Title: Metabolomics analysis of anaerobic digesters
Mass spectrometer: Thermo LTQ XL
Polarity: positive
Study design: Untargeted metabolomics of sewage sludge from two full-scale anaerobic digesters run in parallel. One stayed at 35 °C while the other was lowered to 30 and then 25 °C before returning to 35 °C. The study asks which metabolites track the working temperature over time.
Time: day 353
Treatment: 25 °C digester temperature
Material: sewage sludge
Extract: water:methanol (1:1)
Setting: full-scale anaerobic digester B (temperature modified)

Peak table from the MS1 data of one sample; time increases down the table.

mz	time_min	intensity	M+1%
325.072	18.86	1.6e4	-
104.992	18.86	1.4e4	-
112.896	18.87	2.9e4	-
261.130	18.87	8.6e3	-
326.067	18.89	1.4e4	-
150.094	18.89	1.2e4	-
200.027	18.90	1.4e4	-
140.001	18.92	3.3e5	-
358.368	18.92	1.0e4	-
288.117	18.92	9.7e3	-
243.287	18.92	8.7e3	-
146.099	18.92	8.7e3	-
268.097	18.93	2.0e4	-
104.107	18.93	1.2e4	-
165.965	18.93	1.1e4	-
158.984	18.95	1.2e4	-
164.120	18.95	1.2e4	-
146.980	18.96	2.0e4	-
117.113	18.96	1.6e4	-
65.019	18.96	1.1e4	-
524.305	18.96	9.0e3	-
140.002	18.98	3.3e5	-
81.988	18.98	3.0e4	-
262.981	18.98	9.0e3	-
344.167	18.99	1.4e4	-
414.953	18.99	1.3e4	-
184.045	18.99	1.2e4	-
98.975	19.01	1.5e4	-
406.202	19.01	9.6e3	-
164.122	19.01	9.1e3	-
212.086	19.01	8.7e3	-
218.996	19.02	1.6e4	-
105.042	19.02	1.2e4	-
267.172	19.04	1.0e4	-
435.250	19.05	1.8e4	-
164.107	19.06	5.7e4	-
455.348	19.06	1.5e4	-
77.071	19.06	1.4e4	-
286.106	19.06	1.1e4	-
200.019	19.06	1.0e4	-
114.893	19.06	1.0e4	-
378.322	19.06	8.8e3	-
140.002	19.09	3.4e5	4
81.988	19.09	3.9e4	-
178.126	19.09	2.8e4	-
104.107	19.11	1.2e4	-
256.939	19.11	8.8e3	-
104.992	19.14	1.8e4	-
206.991	19.14	8.7e3	-
325.073	19.15	1.4e4	-
330.336	19.15	1.1e4	-
406.203	19.15	9.6e3	-
74.096	19.17	1.2e5	-
158.996	19.17	1.1e5	-
158.985	19.17	1.4e4	-
262.981	19.18	8.5e3	-
384.082	19.20	1.5e4	-
391.284	19.21	1.6e4	-
117.113	19.21	1.3e4	-
411.321	19.21	1.0e4	-
98.975	19.23	1.5e4	-
81.044	19.24	9.2e3	-
112.895	19.26	2.8e4	-
268.101	19.26	1.1e4	-
193.143	19.27	1.2e4	-
286.106	19.27	1.0e4	-
146.095	19.29	1.5e4	-
164.119	19.29	1.1e4	-
213.934	19.29	1.1e4	-
59.062	19.29	9.9e3	-
164.140	19.30	1.0e4	-
140.002	19.32	2.8e5	-
124.095	19.32	1.6e4	-
204.016	19.32	1.5e4	-
204.141	19.32	1.3e4	-
165.109	19.33	1.9e5	-
286.107	19.33	1.4e4	-
200.019	19.33	1.2e4	-
109.076	19.33	9.0e3	-
398.002	19.33	9.0e3	-
289.113	19.33	8.4e3	-
325.073	19.35	2.1e4	-
83.060	19.35	1.0e4	-
242.087	19.36	1.2e4	-
117.114	19.36	1.1e4	-
184.045	19.36	8.7e3	-
64.015	19.38	4.4e5	-
146.099	19.38	1.2e4	-
524.306	19.41	9.1e3	-
64.015	19.42	4.2e5	-
287.117	19.44	9.2e4	-
286.121	19.44	1.1e4	-
79.990	19.44	1.1e4	-
98.975	19.45	1.4e4	-
158.987	19.45	1.3e4	-
124.087	19.47	1.3e4	-
414.953	19.47	1.0e4	-
112.896	19.48	2.9e4	-
105.042	19.48	1.5e4	-
96.921	19.48	1.3e4	-
158.985	19.48	1.1e4	-
306.263	19.48	1.1e4	-
81.988	19.50	3.6e4	-
328.321	19.51	8.5e3	-
218.996	19.53	1.2e4	-
358.368	19.53	1.2e4	-
140.002	19.54	3.7e5	-
60.063	19.54	3.0e4	-
406.202	19.54	1.3e4	-
101.071	19.59	7.3e4	-
165.109	19.60	1.7e5	-
200.018	19.60	8.8e3	-
140.002	19.62	2.5e5	-
104.992	19.62	1.7e4	-
217.049	19.62	1.3e4	-
459.351	19.63	9.0e3	-
98.975	19.65	1.3e4	-
140.002	19.68	2.9e5	-
104.992	19.69	1.2e4	-
286.120	19.72	1.9e4	-
118.086	19.74	2.1e4	-
64.015	19.77	4.1e5	-
326.066	19.77	1.7e4	-
200.027	19.77	1.4e4	-
200.019	19.77	1.2e4	-
326.067	19.78	1.1e4	-
302.305	19.78	8.5e3	-
164.116	19.80	2.4e4	-
166.112	19.80	1.2e4	-
287.117	19.81	9.6e4	-
59.061	19.81	2.0e4	-
268.097	19.83	1.7e4	-
325.072	19.83	1.2e4	-
146.099	19.83	8.8e3	-
286.106	19.84	1.2e4	-
146.093	19.86	1.9e4	-
243.287	19.86	1.0e4	-
165.965	19.86	8.4e3	-
64.015	19.87	4.1e5	-
165.109	19.87	1.9e5	-
164.103	19.89	2.5e4	-
204.995	19.89	1.4e4	-
96.922	19.89	1.1e4	-
286.107	19.90	1.6e4	-
104.992	19.90	1.4e4	-
183.047	19.90	1.3e4	-
166.114	19.92	1.3e4	-
146.094	19.92	9.6e3	-
325.073	19.93	1.3e4	-
104.107	19.93	1.2e4	-
326.069	19.93	1.0e4	-
459.351	19.93	8.8e3	-
165.109	19.96	1.7e5	-
164.104	19.96	2.3e4	-
198.950	19.96	8.5e3	-
64.015	19.98	4.0e5	-
140.002	19.99	2.6e5	-
59.061	19.99	2.3e4	-
114.091	19.99	1.7e4	-
294.929	19.99	1.6e4	-
242.087	19.99	1.1e4	-
199.180	19.99	8.9e3	-
158.996	20.01	7.3e4	-
112.895	20.01	2.2e4	-
364.091	20.01	1.7e4	-
101.071	20.02	7.7e4	-
123.093	20.02	8.9e3	-
378.321	20.02	8.4e3	-
64.015	20.04	4.2e5	-
165.109	20.04	2.0e5	-
77.071	20.04	1.7e4	-
218.996	20.05	9.7e3	-
165.109	20.08	2.1e5	-
200.028	20.08	8.5e3	-
309.098	20.10	1.1e4	-
98.975	20.10	1.0e4	-
435.250	20.11	1.6e4	-
139.990	20.11	8.4e3	-
164.121	20.13	1.2e4	-
136.940	20.14	8.9e4	-
158.985	20.14	1.2e4	-
286.122	20.14	1.1e4	-
207.159	20.19	9.2e3	-
109.076	20.20	9.9e3	-
64.015	20.22	4.1e5	-
164.107	20.22	7.0e4	-
358.368	20.22	1.6e4	-
503.376	20.22	1.1e4	-
165.116	20.22	1.0e4	-
114.091	20.25	1.4e4	-
547.402	20.26	1.2e4	-
98.975	20.27	1.0e4	-
164.080	20.30	1.3e4	-
117.114	20.30	1.2e4	-
217.049	20.30	9.3e3	-
164.140	20.32	1.3e4	-
80.993	20.32	1.1e4	-
325.073	20.35	1.5e4	-
165.109	20.37	2.1e5	-
286.121	20.38	1.8e4	-
96.921	20.38	1.3e4	-
164.140	20.38	1.2e4	-
168.123	20.38	9.8e3	-
146.094	20.40	1.8e4	-
326.067	20.40	1.6e4	-
104.992	20.40	1.4e4	-
105.042	20.40	1.2e4	-
124.087	20.41	9.5e3	-
218.996	20.41	9.0e3	-
120.966	20.43	3.0e4	-
104.107	20.43	1.1e4	-
268.099	20.43	9.8e3	-
64.015	20.44	3.9e5	-
288.110	20.44	6.7e4	8
164.107	20.44	5.3e4	-
150.094	20.44	1.2e4	-
328.321	20.44	8.7e3	-
165.109	20.46	2.4e5	-
146.093	20.46	2.2e4	-
164.171	20.46	1.4e4	-
146.095	20.46	1.3e4	-
114.893	20.46	1.2e4	-
411.322	20.46	1.1e4	-
330.337	20.46	1.1e4	-
66.149	20.46	1.0e4	-
178.125	20.47	2.8e4	-
302.305	20.47	9.0e3	-
140.002	20.49	2.3e5	-
192.141	20.49	5.2e4	-
146.099	20.49	1.1e4	-
95.060	20.49	8.4e3	-
382.028	20.53	9.8e3	-
325.072	20.55	1.5e4	-
166.114	20.55	1.4e4	-
286.120	20.58	2.1e4	-
268.097	20.58	1.9e4	-
140.001	20.59	1.8e5	-
287.117	20.59	1.1e5	17
268.103	20.59	1.4e4	-
326.066	20.59	1.2e4	-
83.060	20.59	1.1e4	-
158.984	20.59	8.9e3	-
200.019	20.61	8.8e3	-
306.264	20.63	1.0e4	-
144.982	20.65	2.3e4	-
286.107	20.65	1.6e4	-
286.105	20.65	1.2e4	-
213.934	20.65	9.2e3	-
140.001	20.66	2.1e5	4
117.113	20.66	2.4e4	-
326.069	20.71	9.4e3	-
151.096	20.71	8.6e3	-
286.121	20.72	1.4e4	-
524.305	20.72	1.1e4	-
164.116	20.74	2.8e4	-
112.895	20.74	2.4e4	-
64.015	20.75	3.7e5	-
218.996	20.77	1.0e4	-
112.896	20.81	2.0e4	-
325.073	20.81	1.6e4	-
117.113	20.83	1.7e4	-
105.042	20.83	1.5e4	-
286.122	20.84	1.4e4	-
81.988	20.86	2.7e4	-
183.047	20.86	1.3e4	-
240.999	20.86	1.1e4	-
194.117	20.86	1.0e4	-
56.049	20.86	8.4e3	-
165.109	20.87	2.5e5	-
120.966	20.87	3.4e4	-
114.091	20.87	1.7e4	-
242.087	20.87	1.1e4	-
195.122	20.92	9.7e3	-
289.113	20.92	9.1e3	-
144.982	20.93	1.1e4	-
59.062	20.93	1.0e4	-
164.116	20.95	2.8e4	-
140.002	20.96	1.9e5	-
325.072	20.96	1.5e4	-
328.321	20.96	9.0e3	-
192.141	20.98	5.2e4	9
146.093	20.98	1.8e4	-
104.107	20.98	1.3e4	-
146.099	20.98	1.1e4	-
164.139	20.98	1.0e4	-
124.087	20.98	1.0e4	-
60.045	20.98	8.8e3	-
164.107	20.99	7.0e4	-
326.068	20.99	1.1e4	-
164.119	20.99	9.0e3	-
104.992	21.01	1.6e4	-
164.103	21.02	1.9e4	-
151.096	21.02	1.1e4	-
164.080	21.04	1.0e4	-
98.975	21.04	8.6e3	-
419.278	21.05	1.2e4	-
222.163	21.05	9.2e3	-
243.287	21.07	9.0e3	-
325.073	21.10	1.5e4	-
61.047	21.11	9.8e3	-
165.109	21.13	2.5e5	-
112.895	21.13	2.0e4	-
81.044	21.14	1.1e4	-
164.113	21.16	8.2e4	-
114.091	21.16	1.5e4	-
56.049	21.17	9.5e3	-
267.172	21.17	9.2e3	-
118.086	21.19	3.2e4	-
81.988	21.19	2.5e4	-
241.050	21.19	1.2e4	-
64.015	21.25	3.5e5	-
286.119	21.25	3.3e4	-
139.990	21.25	1.1e4	-
146.095	21.25	9.6e3	-
98.975	21.25	8.6e3	-
287.117	21.26	1.1e5	12
140.001	21.28	1.4e5	-
286.121	21.28	1.7e4	-
114.892	21.28	8.7e3	-
83.060	21.29	1.2e4	-
114.091	21.31	1.4e4	-
212.087	21.31	1.2e4	-
95.060	21.31	8.8e3	-
289.113	21.35	1.1e4	-
123.091	21.37	4.2e5	-
326.067	21.37	1.1e4	-
164.140	21.38	1.1e4	-
136.940	21.40	5.5e4	-
105.042	21.40	1.4e4	-
64.015	21.43	3.5e5	-
81.988	21.43	4.0e4	-
164.124	21.43	1.2e4	-
96.921	21.43	9.6e3	-
164.107	21.44	6.8e4	-
286.107	21.44	1.5e4	-
268.103	21.44	1.3e4	-
60.045	21.44	1.0e4	-
164.105	21.46	2.9e4	-
306.264	21.46	1.1e4	-
104.992	21.47	1.4e4	-
243.287	21.47	9.1e3	-
64.015	21.49	3.6e5	-
166.106	21.49	1.5e5	-
438.379	21.50	8.9e3	-
256.973	21.52	1.0e4	-
146.094	21.55	1.7e4	-
391.284	21.55	1.1e4	-
146.980	21.58	1.0e4	-
61.047	21.58	9.4e3	-
140.002	21.59	1.8e5	-
294.929	21.59	8.5e3	-
212.086	21.62	9.9e3	-
146.094	21.64	2.1e4	-
150.094	21.64	1.4e4	-
224.128	21.64	8.5e3	-
165.109	21.65	2.8e5	-
164.106	21.65	5.6e4	-
288.118	21.65	1.0e4	-
378.321	21.65	8.4e3	-
164.104	21.70	2.6e4	-
268.103	21.71	1.2e4	-
222.005	21.71	1.0e4	-
325.073	21.73	1.7e4	-
114.091	21.73	1.4e4	-
60.045	21.73	9.9e3	-
151.096	21.73	9.1e3	-
166.106	21.74	1.6e5	-
64.015	21.77	3.1e5	-
164.103	21.77	2.9e4	-
281.189	21.77	8.9e3	-
166.112	21.79	1.4e4	-
164.094	21.79	9.7e3	-
123.091	21.80	4.5e5	-
286.120	21.80	1.8e4	-
64.015	21.82	3.2e5	-
118.086	21.82	5.9e4	-
95.060	21.82	9.2e3	-
204.995	21.83	9.4e3	-
192.141	21.85	4.3e4	13
104.992	21.85	1.4e4	-
96.921	21.85	1.1e4	-
60.044	21.87	3.9e5	-
286.122	21.87	1.5e4	-
326.066	21.87	1.0e4	-
164.106	21.91	7.0e4	-
325.069	21.93	8.5e3	-
164.117	21.94	2.0e4	-
164.140	21.94	1.4e4	-
60.044	21.96	3.9e5	-
414.323	21.97	9.7e3	-
155.154	21.97	8.7e3	-
81.988	21.99	3.0e4	-
64.015	22.00	3.3e5	-
146.093	22.00	2.5e4	-
406.202	22.02	1.3e4	-
286.107	22.05	1.4e4	-
105.042	22.06	8.6e3	-
164.140	22.08	1.6e4	-
378.321	22.08	1.0e4	-
330.336	22.09	1.4e4	-
